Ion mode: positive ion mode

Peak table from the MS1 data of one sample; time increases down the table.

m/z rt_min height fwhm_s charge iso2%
657.367 3.09 2.6e3 2 - -
104.008 3.10 2.6e3 117 - -
257.975 3.10 5.0e3 2 - -
443.007 3.10 4.0e3 2 - -
326.064 3.10 3.7e3 2 - -
423.572 3.10 2.9e3 2 - -
505.927 3.10 2.8e3 2 3 -
243.206 3.11 1.6e4 2 1 -
726.839 3.12 2.8e3 2 2 -
585.840 3.12 7.4e3 2 2 -
273.955 3.12 5.7e3 19 - -
185.115 3.12 5.3e3 8 - -
236.999 3.12 5.1e3 32 - -
557.328 3.13 3.8e3 5 - -
403.545 3.13 3.5e3 2 3 -
655.888 3.13 3.0e3 2 2 -
696.436 3.14 3.3e3 2 - -
273.166 3.14 1.7e4 3 1 -
713.688 3.14 9.6e3 2 3 -
713.420 3.14 8.5e3 2 - -
167.549 3.14 5.2e3 162 - -
357.215 3.14 4.7e3 2 2 -
752.638 3.14 3.7e3 3 2 -
301.075 3.14 3.2e3 77 - -
752.386 3.14 2.8e3 2 2 -
602.316 3.14 2.8e3 2 - -
545.252 3.15 2.7e3 2 - -
229.142 3.15 1.9e4 3 1 -
215.092 3.15 5.1e3 30 - -
173.081 3.15 3.7e3 3 - -
291.113 3.15 3.1e3 6 - -
755.757 3.15 2.8e3 3 - -
302.926 3.15 2.6e3 48 - -
260.185 3.16 9.3e3 2 - -
217.107 3.16 8.2e3 3 - -
257.975 3.16 4.8e3 6 - -
875.013 3.16 2.7e3 2 - -
231.907 3.17 6.0e3 8 - -
204.104 3.17 5.9e3 3 - -
139.987 3.17 5.9e3 54 - -
282.903 3.17 2.8e3 3 - -
144.981 3.19 2.7e3 32 - -
184.002 3.20 1.5e4 253 - -
218.974 3.20 4.2e3 19 - -
188.068 3.20 4.1e3 4 - -
278.027 3.20 3.1e3 12 - -
126.990 3.21 5.1e3 50 - -
156.041 3.22 8.6e3 288 - -
256.954 3.22 3.0e3 5 - -
799.311 3.22 2.9e3 3 - -
854.813 3.22 2.8e3 2 - -
431.708 3.24 3.6e3 2 - -
255.010 3.24 3.3e3 10 - -
236.073 3.24 2.8e3 8 - -
274.965 3.24 2.6e3 5 - -
450.038 3.25 1.0e4 2 - -
472.021 3.25 4.8e3 2 - -
645.601 3.25 3.1e3 2 2 -
174.127 3.25 2.7e3 3 - -
367.042 3.25 2.7e3 3 - -
869.449 3.25 2.6e3 2 2 -
339.046 3.26 1.7e4 2 1 9
695.961 3.26 1.0e4 2 - -
215.050 3.26 1.0e4 2 - -
695.760 3.26 9.5e3 2 - -
696.162 3.26 6.0e3 3 - -
579.967 3.26 5.2e3 2 3 -
696.365 3.26 4.2e3 2 - -
957.292 3.26 3.5e3 3 - -
957.143 3.26 3.4e3 3 - -
956.857 3.26 2.9e3 3 - -
411.004 3.26 2.8e3 2 - -
579.799 3.26 2.8e3 2 3 -
957.425 3.26 2.6e3 3 - -
695.560 3.26 5.1e3 2 1 -
956.998 3.26 3.5e3 3 - -
203.063 3.27 1.1e4 4 - -
282.903 3.27 3.0e3 7 - -
983.717 3.28 3.0e3 2 - -
553.779 3.28 1.0e4 3 2 -
553.530 3.28 8.8e3 3 2 -
737.703 3.28 4.5e3 3 3 -
626.945 3.28 3.1e3 2 - -
149.044 3.28 3.0e3 2 - -
983.577 3.28 2.8e3 3 - -
257.979 3.29 4.7e3 14 - -
256.168 3.29 3.4e3 2 - -
627.146 3.29 3.0e3 2 - -
315.076 3.30 3.3e3 2 - -
299.109 3.30 1.7e4 2 1 -
123.040 3.30 1.3e4 271 - -
256.954 3.30 3.3e3 15 - -
732.588 3.31 2.8e3 2 - -
285.131 3.32 2.0e4 2 1 -
732.840 3.32 2.7e3 2 - -
830.757 3.32 9.2e3 1 - -
846.470 3.32 8.6e3 4 - -
703.573 3.32 3.8e3 13 - -
725.180 3.32 2.7e3 4 - -
830.595 3.33 1.6e4 4 - -
939.734 3.33 1.5e4 3 3 -
712.010 3.33 1.4e4 4 - -
996.511 3.33 6.8e3 3 - -
996.614 3.33 6.3e3 4 - -
247.086 3.33 6.0e3 2 - -
906.280 3.33 5.9e3 3 - -
944.067 3.33 4.9e3 3 - -
848.362 3.33 3.7e3 3 - -
452.935 3.33 3.6e3 2 3 -
779.518 3.33 3.5e3 3 - -
725.023 3.33 3.5e3 2 - -
869.814 3.33 3.3e3 3 - -
767.164 3.33 3.3e3 3 - -
869.616 3.33 3.3e3 2 - -
713.954 3.33 3.3e3 5 - -
939.853 3.33 1.9e4 4 - -
769.521 3.33 1.9e4 4 - -
939.960 3.33 1.9e4 4 - -
651.132 3.33 1.8e4 4 - -
766.857 3.33 1.6e4 3 - -
940.184 3.33 1.3e4 5 - -
769.702 3.33 8.0e3 4 - -
849.861 3.33 6.8e3 3 - -
996.407 3.33 6.4e3 5 - -
849.967 3.33 5.2e3 4 - -
756.197 3.33 4.0e3 2 2 -
943.955 3.33 3.7e3 2 - -
907.021 3.33 3.6e3 2 - -
907.222 3.33 3.2e3 2 - -
942.290 3.33 2.9e3 2 - -
906.827 3.33 2.7e3 2 1 -
942.183 3.33 2.6e3 3 3 -
651.206 3.34 1.2e4 4 - -
712.153 3.34 1.2e4 3 - -
905.918 3.34 1.0e4 3 - -
906.099 3.34 9.1e3 3 - -
771.243 3.34 4.1e3 4 - -
218.977 3.34 4.0e3 2 - -
848.263 3.34 3.5e3 3 - -
848.462 3.34 2.9e3 2 - -
944.177 3.34 4.4e3 4 - -
604.630 3.34 3.3e3 2 - -
857.472 3.34 2.9e3 3 - -
858.407 3.34 2.6e3 2 - -
940.519 3.35 3.3e3 3 - -
240.150 3.35 2.1e4 2 - -
940.293 3.36 8.3e3 4 - -
664.746 3.36 4.1e3 2 - -
738.390 3.36 3.8e3 2 - -
664.945 3.36 3.6e3 3 - -
870.010 3.36 2.8e3 5 - -
832.592 3.36 2.7e3 4 - -
703.270 3.36 2.7e3 2 - -
690.954 3.36 2.6e3 1 3 -
478.253 3.36 5.1e3 2 3 -
738.140 3.36 3.2e3 2 - -
594.547 3.37 7.7e3 3 2 -
942.393 3.37 7.7e3 3 2 -
594.295 3.37 5.8e3 3 2 -
641.249 3.37 4.3e3 2 3 -
257.135 3.37 4.3e3 3 - -
115.958 3.37 2.9e3 9 - -
257.138 3.38 3.7e3 3 - -
341.131 3.38 3.5e3 2 - -
566.316 3.38 6.0e3 3 2 -
567.067 3.38 2.9e3 2 - -
755.072 3.39 4.7e3 2 3 -
998.497 3.39 4.7e3 3 - -
725.560 3.39 3.7e3 2 - -
218.974 3.39 3.5e3 5 - -
859.933 3.39 3.3e3 2 - -
860.181 3.39 3.1e3 2 - -
688.149 3.39 2.7e3 2 - -
725.762 3.39 2.6e3 2 - -
688.359 3.39 2.6e3 3 - -
933.297 3.39 1.6e4 5 - -
257.975 3.39 3.9e3 3 - -
992.569 3.39 3.2e3 3 - -
274.202 3.39 3.0e3 2 - -
655.956 3.39 2.9e3 2 - -
922.504 3.39 2.8e3 3 - -
881.502 3.40 1.2e4 5 - -
880.278 3.40 5.1e3 5 - -
993.746 3.40 4.3e3 3 - -
755.240 3.40 3.1e3 3 - -
664.544 3.40 3.0e3 3 - -
933.355 3.41 1.4e4 3 - -
991.878 3.41 4.4e3 3 - -
991.755 3.41 9.3e3 4 - -
997.373 3.41 5.9e3 3 - -
931.940 3.41 4.6e3 3 - -
885.370 3.42 4.3e3 3 - -
521.934 3.42 3.6e3 2 3 -
880.116 3.42 3.6e3 3 - -
885.528 3.42 3.0e3 2 - -
935.298 3.42 2.9e3 3 - -
388.195 3.42 4.2e3 2 2 -
759.247 3.42 3.1e3 3 - -
203.063 3.43 1.4e4 3 - -
965.767 3.43 2.7e3 3 - -
